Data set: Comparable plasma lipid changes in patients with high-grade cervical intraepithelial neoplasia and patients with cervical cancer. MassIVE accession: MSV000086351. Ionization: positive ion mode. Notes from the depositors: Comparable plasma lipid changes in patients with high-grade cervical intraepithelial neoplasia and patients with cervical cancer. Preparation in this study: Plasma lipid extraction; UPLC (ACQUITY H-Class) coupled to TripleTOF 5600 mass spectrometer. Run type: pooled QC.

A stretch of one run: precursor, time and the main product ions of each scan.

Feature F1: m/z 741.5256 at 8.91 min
data <- data.frame(x = c(503.284, 655.645, 682.453, 741.517, 741.525, 741.536),
  I = c(0.02, 0.02, 0.05, 0.58, 0.81, 1.00))

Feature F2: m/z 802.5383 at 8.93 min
data <- data.frame(x = c(741.498, 744.533, 744.564, 802.535),
  I = c(0.05, 0.08, 0.08, 1.00))

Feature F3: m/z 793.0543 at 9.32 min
data <- data.frame(x = c(759.557, 780.541, 781.544, 782.567, 793.044, 793.056, 793.064),
  I = c(0.29, 0.43, 0.36, 0.36, 0.78, 0.93, 1.00))

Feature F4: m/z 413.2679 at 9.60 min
data <- data.frame(x = c(59.064, 173.096, 189.008, 269.123, 292.208, 301.142, 331.192, 340.242, 354.233, 355.188, 368.979, 371.257, 372.172, 378.199, 413.267),
  I = c(0.04, 0.04, 0.04, 0.04, 0.04, 0.04, 0.04, 0.04, 0.04, 0.04, 0.04, 0.04, 0.04, 0.04, 1.00))

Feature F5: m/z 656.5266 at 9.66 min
data <- data.frame(x = c(130.164, 293.236, 311.239, 639.510, 656.522, 656.536),
  I = c(0.06, 0.11, 0.11, 0.18, 1.00, 0.82))

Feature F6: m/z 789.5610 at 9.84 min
data <- data.frame(x = c(185.105, 731.577, 753.596, 789.554, 789.562),
  I = c(0.05, 0.10, 0.15, 0.89, 1.00))

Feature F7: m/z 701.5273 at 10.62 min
data <- data.frame(x = c(51.028, 337.266, 364.259, 365.274, 560.512, 701.531),
  I = c(0.03, 0.07, 0.07, 0.07, 0.10, 1.00))

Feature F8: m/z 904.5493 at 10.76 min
data <- data.frame(x = c(735.573, 844.561, 846.669, 901.874, 904.545, 904.557),
  I = c(0.39, 0.39, 0.39, 0.39, 1.00, 1.00))

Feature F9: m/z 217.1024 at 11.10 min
data <- data.frame(x = c(55.055, 98.977, 111.114, 158.011, 158.015, 217.104),
  I = c(0.05, 0.11, 0.11, 1.00, 0.45, 0.72))

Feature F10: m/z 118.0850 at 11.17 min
data <- data.frame(x = c(58.065, 72.083, 86.095, 86.102, 100.113, 101.119, 118.084, 118.089),
  I = c(0.11, 0.11, 0.23, 0.18, 0.18, 0.18, 1.00, 0.77))

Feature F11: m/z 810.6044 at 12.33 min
data <- data.frame(x = c(752.545, 800.598, 810.600, 810.612),
  I = c(0.16, 0.08, 1.00, 0.74))

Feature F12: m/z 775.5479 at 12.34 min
data <- data.frame(x = c(775.252, 775.347, 775.453, 775.504, 775.516, 775.528, 775.540, 775.555, 775.571, 775.579, 775.599, 775.606, 775.614, 775.630, 775.638, 775.669, 775.866),
  I = c(0.10, 0.10, 0.10, 0.30, 0.30, 0.65, 1.00, 0.80, 0.35, 0.35, 0.54, 0.50, 0.40, 0.40, 0.54, 0.16, 0.10))

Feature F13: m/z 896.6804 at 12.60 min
data <- data.frame(x = c(838.549, 838.614, 838.630, 838.647, 838.659, 896.675, 896.684),
  I = c(0.15, 0.46, 0.92, 0.61, 0.38, 1.00, 1.00))

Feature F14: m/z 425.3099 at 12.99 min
data <- data.frame(x = c(71.086, 147.073, 342.958, 343.199, 344.202, 365.146, 425.308, 425.314),
  I = c(0.04, 0.04, 0.04, 0.04, 0.04, 0.04, 1.00, 0.57))

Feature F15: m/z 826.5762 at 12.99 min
data <- data.frame(x = c(184.072, 766.512, 826.570, 826.583),
  I = c(0.05, 0.07, 1.00, 0.74))

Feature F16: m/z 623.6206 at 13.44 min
data <- data.frame(x = c(59.062, 623.611, 623.625),
  I = c(0.11, 1.00, 0.85))

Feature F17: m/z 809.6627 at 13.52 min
data <- data.frame(x = c(791.628, 791.656, 809.654, 809.662),
  I = c(0.08, 0.17, 0.80, 1.00))

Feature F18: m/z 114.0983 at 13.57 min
data <- data.frame(x = c(55.059, 57.938, 57.943, 68.048, 69.071, 69.081, 71.082, 79.056, 85.948, 96.081, 97.060, 114.096),
  I = c(0.08, 0.08, 0.08, 0.08, 0.08, 0.08, 0.08, 0.16, 0.08, 0.08, 0.08, 1.00))

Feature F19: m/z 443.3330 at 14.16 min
data <- data.frame(x = c(413.305, 413.313, 413.319, 413.328, 413.799, 413.807, 413.828, 414.322, 443.330, 443.339),
  I = c(0.46, 0.50, 0.38, 0.38, 0.23, 0.38, 0.15, 0.08, 1.00, 0.38))

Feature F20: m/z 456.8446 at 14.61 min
data <- data.frame(x = c(418.311, 427.268, 427.320, 427.329, 427.335, 427.352, 427.823, 427.828, 427.837, 456.842),
  I = c(0.05, 0.09, 0.66, 1.00, 0.32, 0.11, 0.11, 0.09, 0.07, 0.49))

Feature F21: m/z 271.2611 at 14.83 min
data <- data.frame(x = c(57.070, 271.262),
  I = c(0.12, 1.00))

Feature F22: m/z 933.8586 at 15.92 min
data <- data.frame(x = c(59.059, 933.857),
  I = c(0.03, 1.00))

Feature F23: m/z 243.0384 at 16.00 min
data <- data.frame(x = c(113.057, 124.971, 141.995, 142.000, 183.014, 183.021, 183.025, 184.990, 187.150, 243.037, 243.042),
  I = c(0.11, 0.11, 0.28, 0.33, 0.17, 0.78, 0.39, 0.17, 0.17, 1.00, 0.67))

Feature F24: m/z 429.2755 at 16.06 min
data <- data.frame(x = c(59.062, 59.070, 429.272, 429.277),
  I = c(0.11, 0.11, 0.78, 1.00))

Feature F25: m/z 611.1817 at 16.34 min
data <- data.frame(x = c(355.073, 356.075, 550.908, 611.173, 611.187),
  I = c(0.06, 0.06, 0.06, 0.75, 1.00))

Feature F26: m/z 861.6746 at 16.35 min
data <- data.frame(x = c(861.397, 861.496, 861.538, 861.633, 861.645, 861.654, 861.666, 861.674, 861.687, 861.720, 861.749, 861.770, 861.795, 861.878, 862.077),
  I = c(0.15, 0.25, 0.21, 0.29, 0.40, 1.00, 0.90, 0.71, 0.96, 0.29, 0.25, 0.35, 0.40, 0.21, 0.21))

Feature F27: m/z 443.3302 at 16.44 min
data <- data.frame(x = c(59.062, 117.120, 323.231, 385.027, 385.166, 443.328, 443.334),
  I = c(0.08, 0.08, 0.08, 0.08, 0.08, 1.00, 0.55))

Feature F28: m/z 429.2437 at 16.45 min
data <- data.frame(x = c(59.060, 429.238, 429.244, 429.250),
  I = c(0.15, 0.89, 0.64, 1.00))

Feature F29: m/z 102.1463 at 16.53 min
data <- data.frame(x = c(58.069, 60.047, 60.084, 74.099),
  I = c(0.21, 1.00, 0.82, 0.46))

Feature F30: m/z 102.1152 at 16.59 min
data <- data.frame(x = c(58.066, 58.071, 60.047, 60.084, 74.100),
  I = c(0.17, 0.16, 0.83, 1.00, 0.46))
